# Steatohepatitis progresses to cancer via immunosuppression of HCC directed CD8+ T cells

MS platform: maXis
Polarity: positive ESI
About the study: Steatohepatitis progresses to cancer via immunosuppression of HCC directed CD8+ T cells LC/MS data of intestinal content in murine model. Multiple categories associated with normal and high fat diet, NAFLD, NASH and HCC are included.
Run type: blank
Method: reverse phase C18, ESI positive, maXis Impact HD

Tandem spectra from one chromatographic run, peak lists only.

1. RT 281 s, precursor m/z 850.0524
135.009 -> I=73, 210.969 -> I=63, 241.144 -> I=100, 268.916 -> I=83, 299.932 -> I=73, 317.029 -> I=90, 422.840 -> I=73, 441.985 -> I=63, 468.413 -> I=97, 492.275 -> I=90, 533.241 -> I=63, 543.963 -> I=95, 574.647 -> I=66, 594.314 -> I=78, 628.904 -> I=75, 675.986 -> I=136, 718.933 -> I=80, 746.044 -> I=66, 765.956 -> I=85, 808.004 -> I=999, 809.008 -> I=100, 850.044 -> I=326

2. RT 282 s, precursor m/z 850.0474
209.102 -> I=119, 227.107 -> I=101, 235.974 -> I=97, 259.955 -> I=119, 309.982 -> I=153, 337.206 -> I=112, 394.180 -> I=112, 407.999 -> I=130, 411.231 -> I=97, 473.196 -> I=119, 496.972 -> I=123, 551.178 -> I=101, 560.310 -> I=104, 569.241 -> I=108, 698.825 -> I=116, 773.195 -> I=116, 807.933 -> I=175, 807.998 -> I=999, 808.995 -> I=306, 810.007 -> I=190, 847.402 -> I=108, 850.043 -> I=391

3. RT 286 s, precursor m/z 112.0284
79.017 -> I=101, 84.018 -> I=143, 91.020 -> I=80, 92.993 -> I=45, 93.022 -> I=277, 97.006 -> I=175, 97.049 -> I=36, 98.027 -> I=56, 99.021 -> I=164, 100.020 -> I=80, 101.009 -> I=101, 102.026 -> I=95, 107.013 -> I=110, 109.020 -> I=101, 110.129 -> I=42, 112.028 -> I=999

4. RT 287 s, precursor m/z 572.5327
98.970 -> I=104, 131.004 -> I=101, 149.010 -> I=123, 248.918 -> I=91, 259.871 -> I=94, 290.948 -> I=78, 321.020 -> I=97, 335.201 -> I=81, 337.200 -> I=78, 386.925 -> I=143, 429.158 -> I=94, 440.122 -> I=84, 489.907 -> I=91, 499.145 -> I=78, 503.039 -> I=88, 514.350 -> I=107, 526.509 -> I=999, 527.022 -> I=175, 533.141 -> I=78, 534.926 -> I=101, 540.178 -> I=88, 540.494 -> I=130

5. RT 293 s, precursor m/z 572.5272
131.003 -> I=143, 208.069 -> I=124, 234.990 -> I=139, 248.045 -> I=129, 280.909 -> I=120, 293.007 -> I=120, 311.193 -> I=124, 312.919 -> I=177, 352.983 -> I=139, 376.852 -> I=124, 413.268 -> I=143, 449.482 -> I=134, 479.989 -> I=163, 507.499 -> I=167, 526.436 -> I=143, 526.508 -> I=999, 527.008 -> I=134, 527.509 -> I=129, 531.457 -> I=120, 535.510 -> I=148, 537.272 -> I=153, 565.955 -> I=143

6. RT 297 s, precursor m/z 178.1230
86.974 -> I=110, 97.018 -> I=48, 116.986 -> I=180, 119.051 -> I=229, 126.038 -> I=110, 130.098 -> I=97, 130.998 -> I=123, 135.002 -> I=106, 149.019 -> I=194, 153.958 -> I=114, 167.022 -> I=106, 178.127 -> I=999

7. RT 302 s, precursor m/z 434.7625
81.069 -> I=93, 115.038 -> I=135, 145.051 -> I=97, 171.128 -> I=135, 177.012 -> I=81, 181.043 -> I=81, 205.038 -> I=93, 216.121 -> I=258, 242.149 -> I=171, 304.353 -> I=116, 321.227 -> I=84, 324.183 -> I=90, 325.230 -> I=97, 327.706 -> I=113, 331.195 -> I=103, 332.073 -> I=113, 371.217 -> I=264, 379.023 -> I=113, 388.251 -> I=84, 391.284 -> I=100, 416.228 -> I=248, 434.766 -> I=999

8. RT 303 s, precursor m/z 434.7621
122.875 -> I=32, 123.117 -> I=124, 143.096 -> I=88, 145.046 -> I=38, 156.088 -> I=32, 184.135 -> I=36, 202.108 -> I=98, 216.122 -> I=49, 240.034 -> I=31, 245.152 -> I=79, 245.233 -> I=30, 250.155 -> I=304, 251.164 -> I=55, 269.958 -> I=30, 276.143 -> I=31, 304.199 -> I=39, 324.220 -> I=51, 327.696 -> I=127, 328.201 -> I=49, 371.221 -> I=62, 411.271 -> I=35, 434.763 -> I=999

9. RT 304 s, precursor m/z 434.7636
123.115 -> I=104, 143.072 -> I=67, 143.092 -> I=213, 145.048 -> I=99, 189.113 -> I=48, 202.109 -> I=156, 216.126 -> I=123, 228.122 -> I=52, 244.120 -> I=59, 250.159 -> I=144, 253.976 -> I=47, 263.153 -> I=52, 312.993 -> I=52, 321.213 -> I=67, 327.065 -> I=64, 327.702 -> I=419, 328.202 -> I=100, 335.196 -> I=47, 362.261 -> I=47, 379.227 -> I=54, 405.254 -> I=45, 434.763 -> I=999

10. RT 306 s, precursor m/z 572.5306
149.016 -> I=113, 161.005 -> I=142, 173.077 -> I=100, 175.019 -> I=138, 202.105 -> I=351, 238.937 -> I=109, 247.947 -> I=142, 339.213 -> I=121, 342.183 -> I=117, 379.097 -> I=100, 380.756 -> I=113, 384.216 -> I=100, 423.318 -> I=113, 451.494 -> I=150, 458.014 -> I=109, 506.181 -> I=134, 508.438 -> I=171, 525.909 -> I=100, 526.507 -> I=999, 527.006 -> I=117, 546.472 -> I=134, 570.326 -> I=167

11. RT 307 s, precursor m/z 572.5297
123.117 -> I=79, 132.993 -> I=79, 149.006 -> I=111, 202.105 -> I=287, 293.027 -> I=97, 308.950 -> I=81, 318.864 -> I=106, 337.204 -> I=122, 339.225 -> I=108, 377.454 -> I=87, 386.031 -> I=100, 401.034 -> I=87, 414.982 -> I=84, 452.966 -> I=84, 459.217 -> I=81, 464.970 -> I=97, 469.147 -> I=87, 499.235 -> I=130, 526.505 -> I=999, 526.994 -> I=195, 535.507 -> I=89, 545.954 -> I=87

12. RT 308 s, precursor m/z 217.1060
79.058 -> I=70, 131.004 -> I=43, 133.932 -> I=55, 151.938 -> I=43, 156.985 -> I=34, 158.143 -> I=70, 162.091 -> I=47, 167.023 -> I=51, 174.997 -> I=36, 176.080 -> I=51, 176.994 -> I=43, 194.017 -> I=73, 195.026 -> I=156, 198.140 -> I=32, 207.038 -> I=68, 217.107 -> I=999

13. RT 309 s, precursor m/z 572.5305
158.988 -> I=138, 185.037 -> I=199, 202.111 -> I=107, 203.117 -> I=226, 205.013 -> I=161, 235.986 -> I=149, 280.098 -> I=103, 319.196 -> I=168, 321.906 -> I=264, 329.977 -> I=103, 336.211 -> I=107, 338.965 -> I=119, 457.450 -> I=115, 460.474 -> I=100, 483.004 -> I=115, 522.109 -> I=134, 522.929 -> I=107, 526.509 -> I=999, 527.504 -> I=107, 535.544 -> I=130, 539.484 -> I=122, 543.997 -> I=103

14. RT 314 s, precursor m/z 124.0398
84.958 -> I=25, 124.040 -> I=999

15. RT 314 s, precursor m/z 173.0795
84.953 -> I=34, 87.042 -> I=66, 105.028 -> I=59, 130.006 -> I=45, 131.930 -> I=151, 132.004 -> I=132, 133.006 -> I=45, 138.864 -> I=55, 149.017 -> I=28, 149.941 -> I=36, 150.015 -> I=144, 155.109 -> I=64, 157.125 -> I=42, 158.036 -> I=62, 173.080 -> I=999

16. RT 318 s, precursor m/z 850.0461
120.069 -> I=91, 229.923 -> I=94, 235.063 -> I=94, 249.093 -> I=123, 260.225 -> I=129, 299.930 -> I=126, 320.926 -> I=113, 333.078 -> I=91, 371.105 -> I=94, 422.902 -> I=103, 431.002 -> I=84, 534.982 -> I=142, 539.557 -> I=87, 543.876 -> I=120, 563.968 -> I=116, 643.365 -> I=94, 676.002 -> I=87, 754.410 -> I=126, 801.985 -> I=91, 808.003 -> I=999, 809.000 -> I=284, 850.050 -> I=453

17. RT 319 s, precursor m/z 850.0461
127.076 -> I=72, 175.989 -> I=68, 208.934 -> I=65, 221.075 -> I=48, 221.124 -> I=48, 247.022 -> I=52, 284.928 -> I=53, 345.959 -> I=59, 365.167 -> I=94, 383.148 -> I=72, 431.968 -> I=79, 605.227 -> I=53, 646.327 -> I=59, 648.074 -> I=61, 675.978 -> I=229, 702.949 -> I=59, 734.984 -> I=52, 741.629 -> I=59, 807.998 -> I=999, 808.251 -> I=57, 808.990 -> I=105, 850.041 -> I=335

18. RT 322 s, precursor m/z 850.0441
171.004 -> I=34, 210.125 -> I=36, 243.941 -> I=32, 299.935 -> I=72, 323.128 -> I=33, 401.956 -> I=34, 403.950 -> I=34, 437.019 -> I=33, 542.260 -> I=36, 567.169 -> I=41, 587.949 -> I=43, 675.973 -> I=104, 697.813 -> I=44, 711.010 -> I=33, 727.238 -> I=33, 736.964 -> I=33, 743.859 -> I=42, 764.924 -> I=51, 807.997 -> I=999, 809.016 -> I=104, 847.468 -> I=36, 850.052 -> I=280

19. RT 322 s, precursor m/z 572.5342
131.003 -> I=202, 133.066 -> I=118, 149.012 -> I=263, 167.018 -> I=114, 245.033 -> I=110, 348.411 -> I=118, 382.974 -> I=145, 390.989 -> I=127, 413.015 -> I=140, 418.028 -> I=114, 421.505 -> I=118, 442.455 -> I=127, 459.025 -> I=184, 481.563 -> I=184, 482.139 -> I=149, 526.507 -> I=999, 527.011 -> I=171, 527.501 -> I=162, 545.936 -> I=131, 569.186 -> I=131, 570.390 -> I=131, 570.765 -> I=193

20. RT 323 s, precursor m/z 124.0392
94.065 -> I=26, 124.040 -> I=999

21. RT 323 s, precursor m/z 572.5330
112.918 -> I=112, 142.096 -> I=124, 207.133 -> I=116, 277.098 -> I=135, 289.011 -> I=105, 313.042 -> I=101, 333.151 -> I=139, 341.682 -> I=108, 375.087 -> I=108, 425.508 -> I=139, 435.166 -> I=128, 480.085 -> I=132, 487.093 -> I=101, 491.187 -> I=124, 507.499 -> I=194, 526.507 -> I=999, 527.021 -> I=225, 528.492 -> I=139, 535.479 -> I=135, 547.006 -> I=143, 552.034 -> I=108, 557.003 -> I=112

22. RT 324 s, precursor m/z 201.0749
90.062 -> I=85, 90.951 -> I=78, 124.121 -> I=78, 137.960 -> I=81, 139.073 -> I=120, 140.002 -> I=68, 157.090 -> I=114, 159.969 -> I=65, 178.987 -> I=75, 179.125 -> I=98, 182.958 -> I=111, 185.122 -> I=68, 192.910 -> I=75, 195.973 -> I=78, 201.076 -> I=999

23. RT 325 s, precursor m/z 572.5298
86.975 -> I=103, 126.014 -> I=127, 130.982 -> I=99, 130.999 -> I=119, 133.006 -> I=103, 134.996 -> I=123, 149.007 -> I=132, 149.996 -> I=152, 184.166 -> I=99, 287.152 -> I=107, 305.033 -> I=148, 308.927 -> I=132, 329.013 -> I=111, 368.895 -> I=132, 383.205 -> I=107, 407.941 -> I=103, 430.125 -> I=103, 475.659 -> I=119, 486.944 -> I=115, 526.505 -> I=999, 527.498 -> I=107, 535.738 -> I=111

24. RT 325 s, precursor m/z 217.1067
121.017 -> I=64, 142.953 -> I=68, 159.007 -> I=128, 159.101 -> I=87, 165.022 -> I=68, 177.006 -> I=170, 179.035 -> I=132, 190.980 -> I=60, 195.018 -> I=94, 199.145 -> I=57, 212.979 -> I=75, 217.106 -> I=999

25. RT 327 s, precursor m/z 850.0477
185.116 -> I=83, 328.976 -> I=102, 384.170 -> I=77, 461.987 -> I=85, 495.672 -> I=91, 503.583 -> I=77, 523.956 -> I=107, 563.972 -> I=110, 572.085 -> I=83, 607.915 -> I=74, 611.941 -> I=88, 655.977 -> I=77, 660.877 -> I=77, 676.006 -> I=91, 768.584 -> I=107, 808.006 -> I=999, 808.993 -> I=176, 809.067 -> I=83, 810.058 -> I=77, 826.998 -> I=85, 840.603 -> I=74, 850.040 -> I=374

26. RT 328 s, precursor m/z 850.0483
86.087 -> I=70, 175.089 -> I=58, 195.077 -> I=60, 226.126 -> I=70, 232.928 -> I=70, 245.942 -> I=62, 246.920 -> I=80, 320.919 -> I=70, 401.014 -> I=60, 409.184 -> I=54, 419.982 -> I=56, 539.524 -> I=60, 543.960 -> I=107, 563.997 -> I=56, 675.227 -> I=62, 675.979 -> I=123, 762.411 -> I=72, 807.917 -> I=74, 807.996 -> I=999, 808.991 -> I=227, 822.093 -> I=64, 850.048 -> I=259

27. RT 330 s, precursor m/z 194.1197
135.048 -> I=230, 135.970 -> I=90, 140.997 -> I=75, 148.989 -> I=155, 151.931 -> I=68, 167.026 -> I=90, 179.093 -> I=166, 181.070 -> I=79, 181.103 -> I=98, 187.096 -> I=113, 194.120 -> I=999

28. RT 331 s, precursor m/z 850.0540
84.044 -> I=49, 102.056 -> I=47, 178.928 -> I=44, 229.163 -> I=41, 245.941 -> I=40, 293.004 -> I=40, 314.173 -> I=47, 350.172 -> I=43, 412.189 -> I=65, 421.995 -> I=53, 520.034 -> I=44, 543.954 -> I=47, 563.986 -> I=65, 662.122 -> I=43, 673.044 -> I=50, 675.978 -> I=84, 737.581 -> I=49, 787.995 -> I=44, 808.003 -> I=999, 809.000 -> I=140, 809.958 -> I=43, 810.012 -> I=59

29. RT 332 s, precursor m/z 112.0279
79.016 -> I=186, 82.015 -> I=123, 84.013 -> I=120, 87.990 -> I=101, 88.013 -> I=88, 93.019 -> I=161, 97.008 -> I=82, 99.020 -> I=240, 100.010 -> I=139, 103.022 -> I=126, 106.015 -> I=44, 107.015 -> I=110, 108.032 -> I=72, 112.028 -> I=999

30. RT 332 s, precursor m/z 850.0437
125.991 -> I=47, 157.049 -> I=58, 175.989 -> I=76, 230.921 -> I=50, 242.146 -> I=44, 256.913 -> I=44, 299.925 -> I=75, 359.947 -> I=131, 387.134 -> I=44, 501.001 -> I=44, 513.201 -> I=47, 543.974 -> I=104, 583.611 -> I=53, 641.050 -> I=47, 649.039 -> I=44, 675.976 -> I=65, 677.002 -> I=47, 679.538 -> I=53, 693.998 -> I=42, 768.586 -> I=47, 807.999 -> I=999, 809.003 -> I=139

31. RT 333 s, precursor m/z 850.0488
208.948 -> I=53, 226.127 -> I=55, 230.125 -> I=62, 284.142 -> I=49, 355.156 -> I=74, 357.067 -> I=49, 359.954 -> I=58, 414.061 -> I=62, 472.245 -> I=49, 512.284 -> I=60, 535.732 -> I=49, 572.270 -> I=68, 611.198 -> I=66, 612.900 -> I=51, 675.980 -> I=148, 677.982 -> I=53, 683.102 -> I=55, 745.038 -> I=76, 807.702 -> I=56, 808.004 -> I=999, 809.048 -> I=90, 850.049 -> I=315

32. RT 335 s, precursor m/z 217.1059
95.048 -> I=103, 106.962 -> I=78, 132.953 -> I=68, 144.101 -> I=91, 149.014 -> I=68, 149.938 -> I=126, 150.973 -> I=103, 170.053 -> I=110, 175.960 -> I=110, 176.979 -> I=78, 177.006 -> I=49, 185.028 -> I=36, 195.017 -> I=68, 217.107 -> I=999

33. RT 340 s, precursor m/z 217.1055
112.988 -> I=64, 130.999 -> I=96, 149.012 -> I=59, 155.071 -> I=59, 157.120 -> I=48, 162.969 -> I=45, 169.990 -> I=75, 170.982 -> I=67, 174.973 -> I=69, 175.998 -> I=80, 177.010 -> I=48, 183.018 -> I=51, 188.117 -> I=115, 190.025 -> I=67, 195.028 -> I=181, 198.025 -> I=56, 198.125 -> I=173, 206.118 -> I=51, 212.015 -> I=59, 215.128 -> I=45, 217.105 -> I=999

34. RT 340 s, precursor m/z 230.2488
109.098 -> I=74, 131.003 -> I=95, 145.032 -> I=92, 157.122 -> I=148, 167.977 -> I=68, 184.053 -> I=77, 185.052 -> I=55, 191.027 -> I=52, 194.990 -> I=86, 195.013 -> I=92, 198.114 -> I=74, 212.164 -> I=111, 217.045 -> I=111, 226.016 -> I=49, 230.249 -> I=999

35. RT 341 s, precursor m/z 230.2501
97.099 -> I=94, 121.100 -> I=110, 139.113 -> I=126, 149.076 -> I=106, 157.105 -> I=73, 157.124 -> I=383, 166.116 -> I=212, 175.136 -> I=179, 189.004 -> I=65, 194.966 -> I=122, 216.146 -> I=94, 230.247 -> I=999

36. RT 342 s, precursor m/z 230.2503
106.061 -> I=84, 125.073 -> I=75, 133.031 -> I=78, 167.040 -> I=49, 174.009 -> I=52, 175.135 -> I=250, 183.975 -> I=68, 185.999 -> I=107, 230.251 -> I=999

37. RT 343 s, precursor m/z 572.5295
135.004 -> I=76, 174.074 -> I=100, 181.043 -> I=100, 185.026 -> I=76, 191.017 -> I=79, 214.099 -> I=73, 245.939 -> I=73, 288.939 -> I=73, 351.008 -> I=82, 363.049 -> I=82, 469.150 -> I=76, 473.206 -> I=79, 491.889 -> I=91, 493.105 -> I=91, 516.343 -> I=104, 526.432 -> I=146, 526.500 -> I=999, 526.754 -> I=128, 527.009 -> I=82, 532.008 -> I=91, 534.926 -> I=97, 552.499 -> I=88

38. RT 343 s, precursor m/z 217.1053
92.902 -> I=58, 98.973 -> I=84, 110.912 -> I=50, 116.001 -> I=42, 119.074 -> I=82, 125.024 -> I=71, 135.030 -> I=89, 143.993 -> I=53, 145.042 -> I=60, 149.013 -> I=60, 152.064 -> I=58, 161.121 -> I=58, 173.120 -> I=84, 177.012 -> I=71, 190.048 -> I=53, 193.093 -> I=105, 194.983 -> I=68, 195.018 -> I=200, 202.144 -> I=126, 206.125 -> I=84, 217.104 -> I=999

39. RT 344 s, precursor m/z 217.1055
113.986 -> I=73, 129.980 -> I=96, 131.004 -> I=58, 133.924 -> I=100, 147.031 -> I=62, 149.019 -> I=89, 163.032 -> I=73, 167.017 -> I=127, 174.952 -> I=154, 175.033 -> I=93, 175.081 -> I=127, 177.016 -> I=251, 184.961 -> I=131, 192.953 -> I=69, 194.966 -> I=96, 195.010 -> I=73, 201.053 -> I=108, 217.105 -> I=999

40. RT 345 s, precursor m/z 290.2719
107.069 -> I=86, 131.004 -> I=135, 133.064 -> I=78, 136.115 -> I=123, 149.017 -> I=82, 159.003 -> I=127, 191.023 -> I=131, 209.036 -> I=90, 214.988 -> I=168, 233.073 -> I=156, 235.093 -> I=151, 236.968 -> I=102, 240.978 -> I=106, 241.070 -> I=82, 242.253 -> I=631, 243.136 -> I=106, 243.252 -> I=123, 243.977 -> I=98, 254.264 -> I=94, 269.091 -> I=86, 269.115 -> I=139, 290.272 -> I=999

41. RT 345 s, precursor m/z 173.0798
108.958 -> I=29, 122.019 -> I=43, 126.092 -> I=35, 128.064 -> I=29, 130.059 -> I=44, 130.970 -> I=39, 131.859 -> I=33, 131.933 -> I=65, 131.973 -> I=25, 139.113 -> I=44, 141.058 -> I=29, 143.042 -> I=40, 145.043 -> I=43, 149.943 -> I=60, 149.965 -> I=25, 150.015 -> I=122, 158.963 -> I=29, 161.073 -> I=35, 165.046 -> I=29, 167.865 -> I=24, 171.118 -> I=35, 173.080 -> I=999

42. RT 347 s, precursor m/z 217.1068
83.084 -> I=100, 95.888 -> I=104, 121.025 -> I=91, 130.995 -> I=64, 156.049 -> I=100, 159.010 -> I=64, 170.117 -> I=76, 174.958 -> I=125, 175.992 -> I=52, 177.009 -> I=70, 179.063 -> I=64, 190.121 -> I=91, 200.125 -> I=52, 206.110 -> I=82, 212.989 -> I=70, 217.105 -> I=999

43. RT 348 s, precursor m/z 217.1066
74.933 -> I=62, 86.958 -> I=84, 131.004 -> I=187, 132.971 -> I=62, 134.964 -> I=99, 139.990 -> I=102, 147.002 -> I=106, 149.011 -> I=77, 150.019 -> I=124, 158.996 -> I=113, 182.110 -> I=88, 193.004 -> I=91, 194.980 -> I=154, 202.106 -> I=48, 204.095 -> I=117, 205.121 -> I=150, 212.996 -> I=143, 217.105 -> I=999

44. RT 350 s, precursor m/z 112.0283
79.016 -> I=148, 84.013 -> I=144, 93.021 -> I=354, 97.008 -> I=156, 99.025 -> I=214, 100.012 -> I=99, 106.026 -> I=132, 112.027 -> I=999

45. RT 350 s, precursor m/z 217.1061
81.070 -> I=136, 121.103 -> I=103, 130.993 -> I=107, 151.018 -> I=74, 156.137 -> I=66, 174.957 -> I=118, 184.987 -> I=66, 188.003 -> I=88, 188.135 -> I=133, 193.967 -> I=52, 197.128 -> I=206, 212.995 -> I=55, 217.107 -> I=999

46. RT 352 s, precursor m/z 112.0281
89.000 -> I=125, 90.947 -> I=66, 93.020 -> I=399, 97.012 -> I=125, 98.018 -> I=188, 99.012 -> I=122, 102.026 -> I=102, 106.033 -> I=109, 107.024 -> I=237, 109.030 -> I=145, 110.035 -> I=99, 112.028 -> I=999

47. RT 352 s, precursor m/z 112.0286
75.006 -> I=144, 84.016 -> I=105, 93.022 -> I=320, 94.062 -> I=98, 97.027 -> I=98, 98.027 -> I=133, 99.021 -> I=375, 108.016 -> I=137, 112.028 -> I=999

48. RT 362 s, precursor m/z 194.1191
112.992 -> I=48, 120.083 -> I=92, 133.086 -> I=37, 135.045 -> I=137, 143.093 -> I=57, 194.121 -> I=999

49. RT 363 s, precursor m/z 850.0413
250.125 -> I=63, 319.936 -> I=101, 360.119 -> I=63, 389.991 -> I=67, 450.217 -> I=69, 472.085 -> I=103, 492.239 -> I=65, 500.686 -> I=84, 501.312 -> I=63, 543.948 -> I=84, 655.953 -> I=101, 675.979 -> I=141, 693.999 -> I=93, 727.995 -> I=63, 730.215 -> I=63, 733.635 -> I=63, 792.407 -> I=69, 807.998 -> I=999, 809.007 -> I=143, 810.015 -> I=63, 847.758 -> I=65, 850.047 -> I=271

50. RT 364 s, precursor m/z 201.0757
87.032 -> I=72, 114.970 -> I=88, 115.976 -> I=41, 116.971 -> I=60, 134.934 -> I=81, 158.955 -> I=63, 165.102 -> I=94, 165.169 -> I=50, 172.156 -> I=103, 201.075 -> I=999

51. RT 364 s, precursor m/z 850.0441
86.093 -> I=65, 143.117 -> I=50, 157.022 -> I=67, 212.080 -> I=67, 224.018 -> I=52, 301.953 -> I=54, 307.270 -> I=52, 330.090 -> I=59, 354.981 -> I=50, 478.322 -> I=73, 540.858 -> I=52, 541.949 -> I=65, 583.973 -> I=54, 594.529 -> I=71, 641.172 -> I=65, 675.983 -> I=153, 680.816 -> I=67, 759.541 -> I=54, 764.375 -> I=61, 807.998 -> I=999, 808.999 -> I=146, 850.042 -> I=236

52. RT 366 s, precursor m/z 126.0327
81.032 -> I=98, 82.062 -> I=113, 84.052 -> I=68, 84.958 -> I=999

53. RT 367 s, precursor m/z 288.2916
131.003 -> I=59, 165.068 -> I=50, 178.056 -> I=81, 183.173 -> I=70, 185.961 -> I=98, 195.103 -> I=48, 195.219 -> I=34, 215.057 -> I=70, 225.024 -> I=64, 227.126 -> I=92, 232.923 -> I=53, 233.070 -> I=36, 234.985 -> I=48, 236.998 -> I=98, 245.276 -> I=81, 246.139 -> I=42, 251.045 -> I=92, 265.063 -> I=45, 280.979 -> I=101, 288.289 -> I=999

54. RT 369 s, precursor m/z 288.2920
85.104 -> I=104, 106.087 -> I=79, 119.082 -> I=57, 151.110 -> I=63, 151.979 -> I=63, 152.014 -> I=66, 177.020 -> I=72, 184.954 -> I=57, 189.009 -> I=41, 215.056 -> I=60, 217.032 -> I=63, 242.254 -> I=60, 251.043 -> I=79, 258.968 -> I=63, 263.999 -> I=94, 270.280 -> I=75, 271.291 -> I=57, 273.075 -> I=41, 288.290 -> I=999

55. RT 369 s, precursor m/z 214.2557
84.958 -> I=61, 125.988 -> I=81, 143.998 -> I=84, 149.010 -> I=39, 149.943 -> I=84, 155.107 -> I=61, 159.005 -> I=107, 160.111 -> I=81, 169.054 -> I=81, 171.035 -> I=97, 173.162 -> I=58, 188.074 -> I=78, 199.149 -> I=78, 205.035 -> I=68, 214.255 -> I=999

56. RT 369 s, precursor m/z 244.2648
87.973 -> I=50, 99.022 -> I=79, 122.998 -> I=52, 160.899 -> I=45, 174.008 -> I=163, 179.004 -> I=59, 186.006 -> I=84, 197.017 -> I=52, 199.015 -> I=82, 200.133 -> I=48, 202.979 -> I=52, 203.051 -> I=57, 210.984 -> I=54, 216.041 -> I=68, 217.005 -> I=50, 220.047 -> I=54, 221.148 -> I=32, 222.120 -> I=48, 223.055 -> I=41, 223.114 -> I=59, 226.260 -> I=57, 244.265 -> I=999

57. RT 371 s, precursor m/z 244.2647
74.973 -> I=78, 97.992 -> I=78, 139.112 -> I=84, 149.014 -> I=75, 158.015 -> I=81, 173.008 -> I=81, 174.010 -> I=84, 174.077 -> I=71, 185.044 -> I=65, 191.026 -> I=75, 198.958 -> I=78, 206.125 -> I=65, 222.989 -> I=81, 226.185 -> I=71, 226.998 -> I=71, 244.267 -> I=999

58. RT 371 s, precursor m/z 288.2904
152.112 -> I=31, 153.021 -> I=50, 154.939 -> I=134, 161.107 -> I=84, 174.885 -> I=70, 198.960 -> I=100, 227.027 -> I=73, 233.071 -> I=78, 241.075 -> I=73, 243.096 -> I=70, 244.046 -> I=39, 245.048 -> I=67, 245.093 -> I=81, 245.163 -> I=95, 247.084 -> I=39, 249.005 -> I=42, 261.105 -> I=56, 263.998 -> I=92, 270.323 -> I=45, 288.291 -> I=999

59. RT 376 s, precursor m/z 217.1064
102.971 -> I=61, 131.005 -> I=147, 145.067 -> I=104, 149.021 -> I=194, 151.942 -> I=111, 177.011 -> I=75, 178.999 -> I=61, 198.126 -> I=169, 217.106 -> I=999

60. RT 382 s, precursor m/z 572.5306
126.030 -> I=106, 131.002 -> I=336, 134.981 -> I=113, 149.013 -> I=106, 167.016 -> I=94, 252.971 -> I=98, 273.037 -> I=90, 321.064 -> I=98, 321.928 -> I=132, 374.838 -> I=94, 428.932 -> I=98, 452.923 -> I=117, 459.806 -> I=102, 477.057 -> I=98, 477.229 -> I=128, 513.041 -> I=132, 526.327 -> I=140, 526.509 -> I=999, 527.003 -> I=302, 527.535 -> I=113, 528.943 -> I=106, 531.164 -> I=94
